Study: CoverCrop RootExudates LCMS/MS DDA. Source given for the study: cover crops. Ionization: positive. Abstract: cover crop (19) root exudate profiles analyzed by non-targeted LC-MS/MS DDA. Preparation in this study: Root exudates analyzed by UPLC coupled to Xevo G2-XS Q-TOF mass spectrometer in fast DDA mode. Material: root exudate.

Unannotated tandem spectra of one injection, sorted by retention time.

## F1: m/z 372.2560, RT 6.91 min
355.1646 33
297.0391 82
291.2195 135
290.2249 77
290.2102 224
272.2039 63
207.0661 161
187.0781 49
183.0861 30
180.1416 103
149.0240 999
121.0277 45

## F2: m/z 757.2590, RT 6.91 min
757.2601 77
454.1208 261
453.1159 999
328.1464 76
327.1414 911

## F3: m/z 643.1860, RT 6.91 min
625.4232 657
599.4715 994
585.2950 817
577.3504 639
510.1531 764
499.2909 746
480.0577 799
477.2134 657
470.0889 999
445.2711 728
418.0046 781
407.7159 675
246.2039 746
147.0669 728

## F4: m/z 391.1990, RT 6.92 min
374.3123 431
373.2048 722
333.2145 999
333.1719 394
309.1428 403
305.1087 343
303.2394 376
303.1370 981
293.1585 999
271.1264 339
234.0280 440
206.0944 440
204.9786 918
91.0598 596

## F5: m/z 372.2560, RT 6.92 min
297.0412 56
290.2130 168
207.0674 126
180.1347 62
149.0237 999
121.0283 78

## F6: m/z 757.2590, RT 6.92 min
454.1180 189
453.1495 54
453.1149 999
328.1461 80
327.1428 792

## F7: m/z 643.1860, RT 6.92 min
633.6120 450
626.2707 689
601.2480 718
584.3453 493
470.0756 605
469.7836 464
469.0970 647
469.0756 619
345.1965 577
207.0715 689
141.1144 436
133.0845 535
112.0897 661
83.0880 999

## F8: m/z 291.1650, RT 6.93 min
274.2547 345
217.1565 280
160.9988 267
147.0828 423
145.1001 522
135.0764 535
131.0865 999
119.0835 697
117.0685 497
110.0740 327
105.0728 291
93.0747 391
91.0636 280
79.0534 312

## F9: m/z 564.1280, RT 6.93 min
546.2903 74
495.2462 71
435.1008 113
376.1317 82
367.1623 71
318.1020 164
247.1785 65
230.0533 157
229.0585 355
229.0469 999
207.0728 336
207.0629 335
149.0297 185
149.0198 276

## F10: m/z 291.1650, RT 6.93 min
194.1698 468
190.0564 354
162.0672 363
149.0989 382
147.0840 373
144.0965 359
135.0830 330
119.0835 999
117.0707 765
115.0554 363
109.0679 301
107.0560 430
105.0689 459
79.0552 583

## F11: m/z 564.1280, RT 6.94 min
459.1183 61
436.1168 49
395.0647 45
376.1419 117
365.2248 46
299.1332 53
265.1039 56
233.1336 48
230.0530 94
229.0469 999
207.0656 352
186.0938 44
171.0020 124
149.0270 175

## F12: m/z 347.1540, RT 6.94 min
330.2810 156
307.2027 215
301.1786 318
289.1457 864
260.1709 173
259.1667 999
256.2633 335
210.0874 266
209.0777 159
201.1243 510
157.1088 269
123.0890 207
123.0818 428
91.0513 257

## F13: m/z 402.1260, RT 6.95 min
385.2983 253
385.2609 278
361.1993 999
356.2208 265
345.1621 259
343.1872 290
315.1953 364
299.1674 284
250.1047 253
180.1260 382
178.0794 364
157.1077 308
156.1059 943
149.0256 302

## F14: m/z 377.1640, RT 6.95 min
359.2282 351
359.2082 318
333.1529 232
320.2704 242
319.1950 999
319.1508 242
315.1985 330
290.1431 299
280.2647 211
277.1393 232
265.1101 232
149.0235 839
135.0889 185
69.0704 180

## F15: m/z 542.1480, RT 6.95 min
502.2631 39
466.1107 62
425.8336 42
419.2675 58
397.0842 70
394.1722 37
318.1301 47
318.0991 422
295.1312 42
265.1092 48
229.0523 35
208.0669 85
207.0679 999
149.0244 474

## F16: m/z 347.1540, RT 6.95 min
329.1772 240
301.1838 559
290.1475 215
289.1434 736
289.1266 187
272.1316 240
271.1268 171
259.1667 999
259.1562 328
243.1377 364
209.0896 514
209.0825 259
201.1278 437
123.0820 504

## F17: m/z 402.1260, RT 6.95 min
385.2959 479
384.2136 795
362.1939 830
361.2491 397
361.2363 999
357.2071 619
306.2086 491
306.1627 444
276.1975 479
267.0473 479
235.0835 452
178.0881 771
157.1121 468
137.0052 502

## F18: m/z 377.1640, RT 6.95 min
336.2270 310
319.2002 286
316.2425 340
316.1939 307
289.1797 307
235.0838 410
219.1058 263
189.1273 263
182.0749 435
174.0684 263
153.0858 288
149.0238 999
108.0002 372
100.0810 410

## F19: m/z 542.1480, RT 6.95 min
318.1056 97
318.0951 191
208.0746 112
207.0661 999
150.0286 35
149.0223 327

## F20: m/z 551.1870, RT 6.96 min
493.1756 83
432.1617 99
417.1360 118
337.1233 104
327.1403 137
265.1092 90
230.0531 199
229.0721 153
229.0494 999
229.0399 396
207.0667 370
171.0088 153
149.0313 126
149.0220 123

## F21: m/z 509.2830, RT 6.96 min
509.2761 999
491.3174 192
469.3098 188
368.9687 454
352.9992 214
334.2198 266
333.2084 722
333.1924 209
265.1046 247
217.1089 417
199.0946 531
189.0604 185
155.1134 240
145.0664 214

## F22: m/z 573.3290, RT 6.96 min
545.3090 398
545.2864 331
533.3381 999
533.2835 305
532.2797 375
409.2467 375
407.2675 407
327.1162 388
290.2559 490
207.0623 433
191.1347 340
170.1185 382
155.1167 328
99.0856 350

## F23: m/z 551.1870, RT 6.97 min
411.0386 41
340.1929 44
230.0525 66
229.0478 999
207.0728 155
207.0598 180
171.0058 124
149.0254 121

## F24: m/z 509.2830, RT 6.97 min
492.2381 309
492.2075 402
435.2070 309
427.3448 294
412.2300 356
409.3142 472
368.9709 480
333.2108 999
324.9825 348
265.1077 341
263.1230 356
236.1459 797
199.1436 317
199.0983 464

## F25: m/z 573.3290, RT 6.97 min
545.2938 541
533.3533 337
492.2873 298
444.8049 590
403.2326 485
309.1458 860
287.1709 354
265.0999 318
244.0846 305
207.0796 999
207.0655 495
135.0889 375
127.0829 347
117.0887 430

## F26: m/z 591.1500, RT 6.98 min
573.3441 325
551.1268 258
533.4838 438
531.2526 252
456.1217 258
386.0932 442
385.0920 651
363.1175 387
360.6665 331
310.2099 331
229.0732 617
193.0486 314
179.0328 999
149.0306 368

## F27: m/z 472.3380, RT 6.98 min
449.1001 70
413.1947 59
413.1505 154
363.2541 59
294.2065 66
265.1064 92
249.1790 62
248.1859 999
247.1883 212
247.1766 740
247.0736 70
231.0293 66
208.0742 60
207.0686 83

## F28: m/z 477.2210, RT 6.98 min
419.1994 964
389.2446 543
377.1429 999
375.2644 394
294.2432 482
292.1572 482
278.0027 841
259.1490 631
250.1527 465
237.0812 412
207.0668 658
171.0116 394
115.0549 394
107.0529 377

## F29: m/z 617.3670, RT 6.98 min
609.2699 326
600.1250 564
581.3171 336
556.2016 317
481.2713 851
424.1988 593
421.2248 366
308.2351 326
287.1646 376
273.1209 366
215.0349 999
207.0677 425
171.0546 346
147.1080 396

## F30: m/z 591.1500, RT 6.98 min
573.3262 273
531.2642 304
512.2059 223
385.0889 999
363.1215 321
363.1035 943
324.9603 230
284.2383 279
265.1088 298
247.0972 223
229.0700 540
229.0516 292
179.0310 486
160.0943 273
